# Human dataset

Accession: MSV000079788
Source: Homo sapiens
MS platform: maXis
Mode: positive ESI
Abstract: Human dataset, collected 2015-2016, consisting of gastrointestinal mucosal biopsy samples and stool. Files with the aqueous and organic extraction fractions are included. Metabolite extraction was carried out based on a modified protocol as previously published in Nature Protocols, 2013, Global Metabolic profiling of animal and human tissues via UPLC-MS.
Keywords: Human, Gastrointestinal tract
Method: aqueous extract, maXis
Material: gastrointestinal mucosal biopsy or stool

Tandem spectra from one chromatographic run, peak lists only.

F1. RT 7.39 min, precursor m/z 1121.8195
strong (>30%): 120.0800 129.1021 136.0755 183.1487 204.1331 217.0630 242.1490 244.0908 314.1158 315.1278 326.1698 429.1772 454.2292 525.2648 591.2756 794.4015 907.4847 1020.5720 1091.6086
medium (5-30%): 173.0740 185.1281 211.1443 221.1292 249.1237 284.1975 286.1206 313.1850 388.2528 428.2120 557.2374 616.1761 631.3429 741.3212 795.4057 908.4862 1021.5745

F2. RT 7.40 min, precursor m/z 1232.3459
strong (>30%): 615.1669 616.1725 1232.3497
medium (5-30%): 101.0680 120.0800 129.1024 136.0737 138.0542 168.0614 186.1225 200.1024 204.0868 207.1152 213.0865 216.1336 228.1331 284.1193 315.1277 340.1627 369.2237 382.1803 387.1783 571.1753 572.1820 597.1465 617.1776 618.1751 656.5854 657.2885 684.6223 731.1509 755.3849 804.0663 996.5651 1196.1255 1229.3534

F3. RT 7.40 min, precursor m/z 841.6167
strong (>30%): 120.0804 129.1019 136.0754 244.0917 284.1966 326.1707 616.1752 617.1769
medium (5-30%): 110.0702 137.0782 155.0799 157.1327 159.0906 171.1120 173.1265 183.1491 187.1417 201.1217 211.1435 215.1394 221.1290 226.0815 226.1206 234.1204 240.1331 242.1481 242.1853 261.1634 298.2100 315.1315 407.1550 454.2288 500.2640 525.2667 631.3374 794.4044

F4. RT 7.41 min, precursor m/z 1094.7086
strong (>30%): 120.0807 129.1012 159.0899 169.0981 183.1490 211.1416 240.1328 441.2310 616.1727 617.1780
medium (5-30%): 101.0720 110.0711 136.0756 143.1169 157.1309 170.0610 171.1138 201.1193 215.1395 216.0976 226.0841 227.1017 228.1358 242.1483 251.1253 271.1264 282.1816 286.0620 300.1535 326.1741 381.2507 411.2006 442.2375 633.2568 634.2700 773.0023

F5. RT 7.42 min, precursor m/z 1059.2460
strong (>30%): 129.1024 136.0748 155.0798 183.0723 200.1027 230.1127 271.1408 328.1580 329.1475 351.2038 356.1942 616.1792 652.0008 669.8635 732.0461 738.3823 756.0661 1013.5120
medium (5-30%): 120.0797 159.0753 240.1016 240.1315 257.1259 258.1074 272.1414 342.1731 560.2913 608.9816 652.3403 676.0115 709.3750 738.0336 755.7228 785.4087 849.4549 977.5001

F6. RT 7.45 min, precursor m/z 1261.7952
strong (>30%): 120.0809 129.1019 136.0753 183.1488 204.1342 244.0902 314.1161 315.1276 317.2170 326.1704 454.2279 525.2684 631.3407 741.3217 794.4041 907.4866 1020.5709 1091.6072
medium (5-30%): 201.1239 211.1428 217.0617 242.1512 258.1068 284.1957 343.1947 388.2560 399.2104 427.1970 526.2666 557.2355 616.1721 670.2774 795.4062 908.4833 1021.5744 1092.6089

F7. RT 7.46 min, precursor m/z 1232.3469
strong (>30%): 120.0806 129.1038 136.0742 615.1685 616.1748 1232.3440
medium (5-30%): 103.0549 115.0889 130.0668 159.0888 183.1508 189.1175 191.1143 204.0868 211.1433 226.1216 257.1236 271.1331 293.1418 313.1497 344.1626 351.1994 356.2050 370.2163 371.2353 557.3441 571.1823 584.7115 617.1826 650.0921 656.3500 671.8566 715.3625 724.7421 731.1509 899.4655

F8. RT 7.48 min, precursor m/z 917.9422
strong (>30%): 120.0804 129.1020 136.0757 159.0899 185.1292 244.0917 315.1287 326.1701 794.4025
medium (5-30%): 101.0714 119.0484 157.1329 171.1104 173.0735 183.1499 201.0697 201.1220 204.1345 211.1432 215.1406 217.0676 221.1305 229.1141 240.1302 242.1478 243.1461 284.1974 314.1161 316.1262 346.1732 388.2588 454.2295 525.2654 628.2737 795.4075 907.4836

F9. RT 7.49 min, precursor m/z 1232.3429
strong (>30%): 120.0802 129.1035 136.0753 615.1671 616.1719 617.1828
medium (5-30%): 101.0723 104.0531 110.0714 141.1032 145.0969 153.1031 155.0843 173.0770 183.1497 195.0885 201.0914 237.1341 268.1714 279.1450 283.1386 284.1246 297.1572 341.2136 415.1871 468.2447 498.2609 500.2562 571.1764 616.2531 752.4213 804.4177 1003.5803 1007.0151 1089.4070 1132.1421

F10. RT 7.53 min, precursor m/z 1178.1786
strong (>30%): 120.0809 129.1015 136.0771 183.1465 187.1087 214.1180 216.0945 231.1116 242.1457 259.1056 277.1206 325.1862 616.1709 716.4448 889.5266 1047.5938 1048.0966
medium (5-30%): 111.0917 159.0885 171.1125 173.1282 191.1247 226.0780 226.1192 261.1225 346.1364 413.1521 501.2479 630.4048 630.4341 824.0152 890.0345 996.5717 997.5751 1039.0659 1048.5995

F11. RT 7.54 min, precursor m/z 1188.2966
strong (>30%): 110.0700 120.0800 129.1025 136.0748 169.1021 171.1145 174.0571 183.1494 204.0866 213.0829 214.1132 397.1985 503.7822 616.1732 617.1827
medium (5-30%): 138.0567 169.0636 199.1826 201.1226 212.1474 215.1441 225.1156 273.1638 284.1216 313.1888 365.2199 393.1973 455.7774 473.2440 483.2496 599.3463 653.7612 656.8377 693.0347 759.5422 1177.7306

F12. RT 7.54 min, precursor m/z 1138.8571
strong (>30%): 101.0688 103.0556 110.0713 115.0879 120.0796 129.1001 136.0751 137.0784 138.0532 155.0800 159.0907 183.0771 183.1492 185.1279 185.1632 203.0823 204.0865 213.1591 217.1329 221.1284 229.1192 240.1324 289.0860 315.1307 326.1723 346.1268 359.1708 360.1562 388.1534 402.1762 451.2356 501.2414 542.2857 616.1743 686.3966 752.3595
